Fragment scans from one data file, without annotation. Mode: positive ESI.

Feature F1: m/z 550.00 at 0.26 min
#Ion m/z	Height
205.2002	1000
206.2050	191
149.1366	189
135.1235	31
150.1395	27
264.2399	26
497.2191	25
232.2102	22
519.1482	22
207.2075	20

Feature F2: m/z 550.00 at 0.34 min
#Ion m/z	Height
205.1994	1000
206.2035	213
149.1360	183
264.2409	102
232.2124	91
519.1396	84
371.1179	82
355.0780	77
391.2729	68
445.1262	45
521.1483	37
150.1425	34
429.0873	33
413.2543	29

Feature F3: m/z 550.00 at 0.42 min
#Ion m/z	Height
205.1996	1000
149.1375	228
232.2136	189
206.2046	178
264.2403	158
371.1042	107
391.2955	105
519.1619	84
355.0780	78
429.1086	70
520.1478	68
445.1350	54
237.0875	45
521.1384	41

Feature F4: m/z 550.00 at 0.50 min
#Ion m/z	Height
205.1998	1000
149.1384	259
264.2362	214
391.2956	204
206.2016	200
232.2125	171
355.0761	88
371.1003	78
149.0271	75
445.1274	75
503.1333	71
207.1645	69
171.1546	65
519.1457	63

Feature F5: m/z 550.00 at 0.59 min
#Ion m/z	Height
205.2084	1000
264.2498	667
100.7843	333

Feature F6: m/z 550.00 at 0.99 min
#Ion m/z	Height
391.2906	1000
205.2001	909
413.2838	682
264.2430	482
279.1567	472
232.2101	409
392.3011	409
149.0270	364
206.1994	364
525.3278	227
207.1740	182
282.2354	182
371.1407	182
543.3431	182

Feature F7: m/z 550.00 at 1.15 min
#Ion m/z	Height
391.2993	1000
205.2030	979
264.2376	598
232.2157	570
392.2938	453
279.1554	356
171.1497	345
207.1693	309
149.1346	226
544.3823	160

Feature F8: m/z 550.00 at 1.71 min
#Ion m/z	Height
152.3906	1000
103.6737	500

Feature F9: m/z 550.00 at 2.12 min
#Ion m/z	Height
391.2959	1000
413.2879	450
264.2413	385
232.2126	350
392.3001	300
149.1359	250
205.1860	250
545.4739	250
545.8052	250
544.5435	229
205.2160	200
547.3899	200

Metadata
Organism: Phyllidiella
Instrument: GCT
Study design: A GNPS test dataset of nudibranch (Phyllidiella) samples collected around Okinawa for metabolite profiling.
Run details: material: nudibranch
Title: Test for Nudibranch Works from Okinawa 2020-4
Repository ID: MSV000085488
